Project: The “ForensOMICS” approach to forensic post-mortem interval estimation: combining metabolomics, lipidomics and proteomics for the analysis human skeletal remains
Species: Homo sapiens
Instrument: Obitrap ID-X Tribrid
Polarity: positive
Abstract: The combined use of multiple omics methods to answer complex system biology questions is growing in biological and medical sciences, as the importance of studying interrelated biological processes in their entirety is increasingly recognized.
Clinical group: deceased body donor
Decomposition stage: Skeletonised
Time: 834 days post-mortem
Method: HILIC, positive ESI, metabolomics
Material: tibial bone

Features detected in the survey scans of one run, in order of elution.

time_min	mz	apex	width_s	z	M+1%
6.44	627.0998	5.9e4	5	-	-
6.44	469.8612	5.8e4	4	-	-
6.44	644.9082	5.5e4	6	-	-
6.44	583.7423	5.2e4	5	-	-
6.47	260.1343	1.7e5	5	-	-
6.47	311.1338	1.3e5	8	-	-
6.47	214.1178	7.7e4	5	-	-
6.48	328.1603	2.5e5	7	1	16
6.48	350.1425	1.7e5	7	-	-
6.48	144.1013	1.2e5	6	-	-
6.48	226.1653	1.1e5	14	-	-
6.48	464.6326	7.2e4	11	-	-
6.48	135.0659	5.4e4	3	-	-
6.48	254.1600	1.1e5	6	-	-
6.49	522.9993	3.2e5	23	-	-
6.49	841.5204	1.7e5	11	-	-
6.49	538.3434	1.3e5	23	-	-
6.49	567.6940	1.2e5	17	3	54
6.49	710.4461	1.2e5	6	-	-
6.49	655.4121	1.0e5	10	-	-
6.49	254.1125	9.7e4	8	-	-
6.49	611.7201	9.4e4	13	-	-
6.49	479.6422	8.5e4	11	-	-
6.49	420.1868	8.0e4	6	-	-
6.49	210.1341	6.2e4	4	-	-
6.51	187.1182	2.1e5	5	-	-
6.51	143.0809	1.2e5	6	-	-
6.51	102.1273	7.1e4	33	-	-
6.52	537.6746	3.2e5	17	3	72
6.52	564.3568	3.1e5	18	-	-
6.52	753.4689	2.8e5	14	-	-
6.52	608.3831	2.8e5	8	-	-
6.52	128.0813	2.8e5	6	-	-
6.52	567.0252	2.7e5	14	3	98
6.52	577.3649	2.4e5	6	1	25
6.52	493.6490	2.4e5	22	1	15
6.52	777.5413	2.2e5	5	-	-
6.52	621.8925	2.0e5	11	-	-
6.52	611.0513	1.8e5	10	-	-
6.52	134.0707	1.8e5	4	-	-
6.52	479.3080	1.3e5	18	-	-
6.52	568.3984	1.3e5	2	3	76
6.52	640.4020	1.2e5	11	3	120
6.52	173.4582	1.2e5	3	-	-
6.52	798.4985	1.1e5	3	-	-
6.52	644.4068	1.1e5	5	-	-
6.52	607.0930	1.0e5	7	-	-
6.52	655.7463	1.0e5	4	-	-
6.52	740.4612	9.9e4	6	-	-
6.52	139.1224	8.1e4	9	-	-
6.52	930.0739	6.8e4	5	-	-
6.52	669.7530	6.6e4	30	3	101
6.52	137.0816	5.7e4	3	-	-
6.52	685.5631	5.4e4	3	-	-
6.52	171.1122	5.2e4	3	-	-
6.53	709.4430	3.5e5	10	-	-
6.53	552.3501	3.0e5	25	-	-
6.53	581.7005	2.9e5	15	3	71
6.53	169.1078	2.9e5	5	-	-
6.53	508.3240	2.7e5	11	-	-
6.53	731.9577	2.6e5	5	-	-
6.53	493.2282	2.4e5	5	1	25
6.53	775.9837	2.0e5	13	-	-
6.53	820.0099	1.7e5	6	2	50
6.53	596.7103	1.6e5	17	-	-
6.53	625.7266	1.5e5	5	-	-
6.53	533.3388	1.4e5	12	-	-
6.53	863.5335	1.4e5	6	2	86
6.53	655.0778	1.3e5	4	-	-
6.53	885.5468	1.3e5	2	-	-
6.53	523.6682	1.3e5	5	-	-
6.53	494.3176	1.1e5	3	-	-
6.53	489.3130	1.1e5	12	-	-
6.53	666.4202	9.8e4	16	-	-
6.53	178.1220	5.9e4	5	-	-
6.53	629.4687	5.4e4	4	-	-
6.56	152.0925	2.6e5	5	-	-
6.56	596.3759	2.3e5	17	-	-
6.56	611.3858	2.0e5	11	-	-
6.56	493.9834	1.7e5	24	-	-
6.56	508.9927	1.6e5	4	-	-
6.56	445.2871	1.4e5	18	-	-
6.56	886.0487	1.2e5	10	-	-
6.56	533.8404	9.9e4	14	-	-
6.56	597.0449	9.7e4	19	-	-
6.56	929.5734	6.5e4	10	-	-
6.56	148.0962	5.8e4	5	-	-
6.56	116.0701	5.5e4	7	-	-
6.56	196.0686	5.2e4	5	-	-
6.57	258.1803	6.9e4	7	-	-
6.59	328.1965	6.5e4	9	-	-
6.60	215.1495	1.0e5	6	-	-
6.61	156.0762	2.4e5	6	-	-
6.62	386.2029	1.3e5	6	-	-
6.63	341.1811	1.1e5	9	-	-
6.63	342.1763	9.6e4	5	-	-
6.63	228.1698	7.5e4	6	-	-
6.63	321.1909	7.4e4	6	-	-
6.63	120.0803	5.8e4	6	-	-
6.64	134.1170	7.1e4	4	-	-
6.65	272.2071	5.8e4	5	-	-
6.66	254.0529	9.3e4	5	-	-
6.66	313.1131	5.3e4	9	-	-
6.67	171.0758	1.6e5	6	-	-
6.67	189.1226	1.5e5	5	-	-
6.67	142.0493	1.1e5	6	-	-
6.67	114.0545	9.0e4	6	-	-
6.68	261.1548	2.8e5	6	1	11
6.68	173.4598	2.7e5	2	-	-
6.68	198.0866	1.2e5	6	-	-
6.68	131.1173	6.5e4	5	-	-
6.69	168.1125	1.1e5	5	-	-
6.71	139.0972	2.6e5	5	-	-
6.72	159.1485	5.6e4	5	-	-
6.72	757.4180	5.4e4	4	-	-
6.74	127.0972	2.9e5	5	-	-
6.74	857.5959	1.8e5	6	-	-
6.74	696.4350	1.6e5	3	-	-
6.74	245.1598	1.4e5	5	-	-
6.74	464.2982	1.3e5	5	-	-
6.74	776.4845	1.2e5	2	-	-
6.74	592.4172	1.2e5	2	-	-
6.74	688.4329	1.2e5	3	-	-
6.74	778.5438	1.1e5	4	-	-
6.74	822.0686	1.0e5	3	-	-
6.74	844.0820	9.7e4	4	-	-
6.74	924.1368	9.5e4	4	-	-
6.74	695.5078	9.3e4	6	-	-
6.74	609.3856	8.7e4	8	-	-
6.74	428.2128	8.4e4	6	-	-
6.74	302.1811	8.2e4	5	-	-
6.74	578.4119	8.0e4	6	-	-
6.74	258.1551	7.9e4	21	-	-
6.74	622.3936	7.8e4	6	-	-
6.74	179.1171	7.8e4	6	-	-
6.74	597.3792	7.4e4	3	-	-
6.74	653.4120	6.7e4	8	-	-
6.74	466.4091	6.3e4	5	-	-
6.74	305.1559	6.2e4	6	-	-
6.74	436.3984	6.2e4	5	-	-
6.74	228.1697	6.0e4	4	-	-
6.74	469.8613	5.4e4	6	-	-
6.74	457.2396	5.1e4	8	-	-
6.75	118.0969	2.9e5	5	-	-
6.75	120.1014	1.8e5	11	-	-
6.75	907.5610	9.8e4	5	-	-
6.75	902.6252	6.0e4	4	-	-
6.75	102.0909	5.7e4	7	-	-
6.75	506.3908	5.7e4	5	-	-
6.76	571.2467	1.8e5	5	1	33
6.77	173.4595	2.9e5	4	-	-
6.77	398.2025	1.4e5	5	-	-
6.77	420.1847	1.1e5	5	-	-
6.77	443.2603	1.1e5	3	-	-
6.77	285.1547	6.0e4	9	-	-
6.78	160.1075	2.8e5	6	-	-
6.79	201.1591	9.7e4	6	-	-
6.79	734.3098	8.7e4	4	-	-
6.80	137.0655	5.6e4	4	-	-
6.83	515.2096	7.6e4	5	-	-
6.84	523.3341	2.7e5	2	-	-
6.84	372.2588	1.8e5	5	-	-
6.84	173.4624	1.6e5	5	-	-
6.84	328.2318	1.5e5	11	-	-
6.84	416.2845	1.5e5	7	-	-
6.84	528.4047	1.4e5	5	-	-
6.84	168.1125	1.3e5	6	-	-
6.84	275.1592	9.9e4	5	-	-
6.84	393.2090	9.4e4	2	-	-
6.84	399.2343	8.8e4	5	-	-
6.84	708.5092	8.2e4	20	-	-
6.84	422.3832	6.7e4	8	-	-
6.84	651.4820	6.5e4	6	2	80
6.84	513.2692	6.2e4	5	-	-
6.84	757.0330	6.1e4	6	-	-
6.84	600.3808	5.8e4	9	-	-
6.84	637.1124	5.8e4	6	-	-
6.84	152.0894	5.6e4	5	-	-
6.84	422.2027	5.6e4	6	-	-
6.84	538.2855	5.2e4	3	-	-
6.85	126.0909	1.1e5	6	-	-
6.85	155.1053	5.2e4	3	-	-
6.86	143.1174	1.1e5	5	-	-
6.86	258.1915	9.8e4	5	-	-
6.86	197.1277	7.8e4	6	-	-
6.86	215.1576	6.8e4	5	-	-
6.89	704.5084	2.8e5	10	-	-
6.89	819.5082	1.7e5	2	-	-
6.89	127.0722	1.5e5	5	-	-
6.89	563.4012	1.4e5	5	-	-
6.89	412.2183	1.3e5	5	-	-
6.89	313.1496	1.3e5	5	-	-
6.89	538.3436	1.3e5	5	-	-
6.89	655.0778	1.1e5	3	-	-
6.89	843.5803	1.1e5	2	-	-
6.89	284.1705	1.0e5	15	-	-
6.89	200.1022	9.7e4	5	-	-
6.89	607.7613	9.1e4	3	-	-
6.89	651.4532	7.7e4	10	-	-
6.89	335.1318	7.2e4	4	-	-
6.89	358.2073	7.1e4	5	-	-
6.89	613.3291	6.7e4	5	-	-
6.89	274.2731	6.1e4	9	-	-
6.89	866.0947	6.0e4	8	-	-
6.89	697.4381	5.9e4	7	-	-
6.89	607.4556	5.6e4	11	-	-
6.90	652.4093	2.3e5	11	-	-
6.90	534.3856	9.3e4	3	-	-
6.90	722.5073	6.5e4	3	-	-
6.90	572.9316	6.0e4	8	-	-
6.90	729.5896	5.3e4	30	-	-
6.90	451.2289	5.1e4	3	-	-
6.93	660.9839	1.1e5	2	-	-
6.93	192.1376	1.1e5	10	-	-
6.93	132.1014	1.1e5	5	-	-
6.93	423.2741	1.1e5	7	-	-
6.93	224.1385	9.3e4	5	-	-
6.93	479.3080	8.9e4	7	-	-
6.93	470.2959	8.9e4	3	-	-
6.93	580.4273	8.9e4	4	-	-
6.93	842.5242	7.9e4	4	-	-
6.93	469.2393	7.7e4	6	-	-
6.93	382.1714	7.4e4	5	-	-
6.93	822.5708	6.4e4	13	-	-
6.93	524.3724	6.3e4	6	-	-
6.93	380.1923	5.7e4	14	-	-
6.93	103.0861	5.7e4	16	-	-
6.93	815.0742	5.7e4	9	-	-
6.93	837.0878	5.6e4	4	-	-
6.93	718.0220	5.4e4	13	-	-
6.93	242.1489	5.3e4	6	-	-
6.93	298.1849	5.3e4	8	-	-
6.94	284.2057	8.9e4	9	-	-
6.94	226.1177	7.4e4	4	-	-
6.94	160.1438	5.6e4	5	-	-
6.94	629.4684	5.3e4	11	-	-
6.96	399.1978	1.3e5	5	-	-
6.96	460.3103	1.0e5	7	-	-
6.96	822.0687	9.2e4	3	-	-
6.96	257.1234	8.2e4	5	-	-
6.96	393.2088	6.5e4	9	-	-
6.96	286.1750	6.2e4	7	-	-
6.96	363.1651	6.2e4	5	-	-
6.97	203.1018	3.3e5	4	-	-
6.97	483.2548	1.2e5	5	-	-
6.97	140.9586	7.0e4	6	-	-
6.97	444.2555	6.1e4	5	-	-
6.98	258.9282	6.3e4	4	-	-
6.98	373.2187	6.0e4	6	-	-
6.98	116.0700	5.5e4	6	-	-
6.99	139.0972	1.4e5	5	-	-
6.99	327.1650	6.3e4	9	-	-
7.01	176.1274	6.3e4	6	-	-
7.02	178.1430	1.3e5	5	-	-
7.03	214.1289	1.2e5	3	-	-
7.04	311.1702	6.9e4	8	-	-
7.05	146.1169	2.0e5	6	-	-
7.05	197.1389	9.3e4	7	-	-
7.05	144.0761	7.6e4	5	-	-
7.08	330.1648	1.1e5	6	-	-
7.09	171.1234	2.1e5	4	-	-
7.09	770.5473	2.0e5	2	-	-
7.09	173.4610	1.8e5	2	-	-
7.09	194.1168	1.4e5	36	-	-
7.09	721.5046	1.1e5	6	-	-
7.09	841.5199	9.9e4	2	-	-
7.09	268.1757	9.5e4	3	-	-
7.09	371.2274	8.7e4	7	-	-
7.09	147.1122	8.7e4	7	-	-
7.09	539.3821	7.9e4	6	-	-
7.09	784.4875	7.0e4	3	-	-
7.09	172.1074	6.8e4	5	-	-
7.09	215.1131	6.5e4	5	-	-
7.09	673.4947	6.4e4	3	-	-
7.09	929.5723	6.0e4	4	-	-
7.09	237.0951	5.9e4	5	-	-
7.09	585.3594	5.5e4	4	-	-
7.09	866.0958	5.3e4	2	-	-
7.09	793.0625	5.1e4	4	-	-
7.11	226.1541	1.2e5	6	-	-
7.11	127.0860	1.8e5	6	-	-
7.11	138.0544	1.2e5	6	-	-
7.11	329.2283	9.5e4	6	-	-
7.13	489.8050	3.0e5	2	-	-
7.13	512.8205	2.6e5	3	1	18
7.13	469.7988	2.3e5	3	-	-
7.13	487.8094	5.6e4	5	-	-
7.13	510.8246	5.4e4	4	-	-
7.14	570.7106	2.6e5	4	1	20
7.14	521.7707	2.5e5	3	1	17
7.14	410.7869	2.3e5	2	-	-
7.14	184.9848	2.2e5	5	-	-
7.14	427.8131	1.9e5	3	-	-
7.14	428.7971	1.2e5	2	-	-
7.14	451.7885	1.1e5	3	-	-
7.14	587.7369	9.4e4	3	-	-
7.14	488.8207	8.2e4	3	-	-
7.14	412.7825	7.8e4	4	-	-
7.14	468.8149	7.1e4	4	-	-
7.14	451.8134	6.9e4	2	-	-
7.14	141.9827	6.3e4	4	-	-
7.14	429.8086	6.3e4	3	-	-
7.15	577.3645	1.8e5	4	-	-
7.15	156.1125	1.8e5	4	-	-
7.15	139.9872	1.6e5	4	-	-
7.15	800.0556	1.4e5	2	-	-
7.15	134.1170	1.4e5	4	-	-
7.15	143.9583	1.4e5	4	-	-
7.15	879.6092	1.2e5	2	-	-
7.15	636.7777	1.1e5	3	-	-
7.15	659.3126	1.1e5	3	1	45
7.15	212.1385	1.0e5	6	-	-
7.15	186.9802	1.0e5	4	-	-
7.15	902.1241	1.0e5	2	-	-
7.15	582.3690	1.0e5	3	-	-
7.15	217.1538	9.8e4	5	-	-
7.15	258.1438	9.6e4	5	-	-
7.15	924.1354	9.3e4	4	-	-
7.15	464.2980	8.8e4	4	-	-
7.15	843.5799	8.6e4	2	-	-
7.15	408.7882	7.9e4	4	-	-
7.15	287.1340	7.8e4	5	-	-
7.15	568.7152	7.6e4	5	-	-
7.15	302.2063	7.3e4	6	-	-
7.15	383.1919	7.0e4	4	-	-
7.15	713.0079	6.2e4	7	-	-
7.15	717.5206	6.1e4	7	2	85
7.15	822.5717	5.6e4	8	-	-
7.15	379.2480	5.4e4	4	-	-
7.15	877.6619	5.2e4	7	-	-
7.15	658.9141	5.1e4	5	-	-
7.16	141.9580	7.4e4	4	-	-
7.17	152.1176	6.6e4	6	-	-
7.18	173.4611	1.0e5	4	-	-
7.18	160.1074	6.9e4	6	-	-
7.18	363.2131	5.7e4	4	-	-
7.18	573.2974	5.3e4	4	-	-
7.20	183.1121	1.2e5	5	-	-
7.20	426.2816	6.7e4	5	-	-
7.21	425.2136	1.4e5	6	-	-
7.21	559.3431	6.4e4	4	-	-
7.23	173.4592	1.2e5	3	-	-
7.23	283.1391	8.1e4	7	-	-
7.23	327.1651	6.4e4	5	-	-
7.24	260.1595	6.7e4	4	-	-
7.24	658.4772	6.0e4	5	-	-
7.24	453.2083	5.3e4	8	-	-
7.25	181.0251	2.7e5	5	-	-
7.25	118.0857	2.5e5	19	-	-
7.25	183.0232	1.3e5	5	-	-
7.25	702.5020	8.2e4	5	-	-
7.25	746.5291	5.8e4	5	2	57
7.26	346.1825	9.7e4	5	-	-
7.27	175.0231	2.0e5	4	-	-
7.27	571.8800	1.8e5	3	-	-
7.27	221.0284	1.4e5	3	-	-
7.27	177.0185	8.6e4	3	-	-
7.27	488.8212	8.4e4	2	-	-
7.27	630.9283	6.4e4	3	-	-
7.27	666.4707	5.7e4	4	-	-
7.27	137.0453	5.6e4	6	-	-
7.27	280.8666	5.5e4	6	-	-
7.27	525.8750	5.3e4	3	-	-
7.27	713.3120	5.2e4	5	-	-
7.28	116.0813	3.4e5	2	-	-
7.28	223.0238	6.1e4	3	-	-
7.29	270.1074	1.7e5	6	-	-
7.29	427.8133	1.2e5	4	-	-
7.29	680.4861	6.8e4	3	2	100
7.29	687.6377	6.6e4	7	-	-
7.30	186.9803	1.1e5	4	-	-
7.30	137.0704	7.8e4	4	-	-
7.30	568.7146	6.2e4	17	-	-
7.30	344.2032	5.8e4	3	-	-
7.32	309.1158	7.2e4	9	-	-
7.32	636.9624	5.8e4	6	-	-
7.32	438.2445	5.5e4	3	-	-
7.34	496.2500	8.4e4	5	-	-
7.34	710.4456	6.6e4	9	-	-
7.35	550.2488	2.3e5	3	1	31
7.35	173.4608	2.0e5	4	-	-
7.35	753.9701	1.5e5	2	-	-
7.35	860.6635	1.2e5	3	-	-
7.35	313.1493	1.2e5	7	-	-
7.35	285.1545	1.1e5	7	-	-
7.35	703.0647	9.6e4	4	-	-
7.35	534.0499	9.1e4	4	-	-
7.35	656.4137	8.7e4	2	-	-
7.35	504.3369	8.6e4	4	-	-
7.35	270.1913	8.5e4	5	-	-
7.35	117.0782	8.2e4	4	-	-
7.35	949.7186	7.8e4	4	-	-
7.35	124.0864	7.6e4	6	-	-
7.35	305.1558	7.4e4	4	-	-
7.35	700.5540	7.2e4	4	-	-
7.35	570.4555	7.1e4	4	-	-
7.35	393.2090	6.8e4	7	-	-
7.35	437.2341	6.6e4	2	-	-
7.35	708.4421	6.4e4	12	-	-
7.35	858.5975	6.3e4	8	-	-
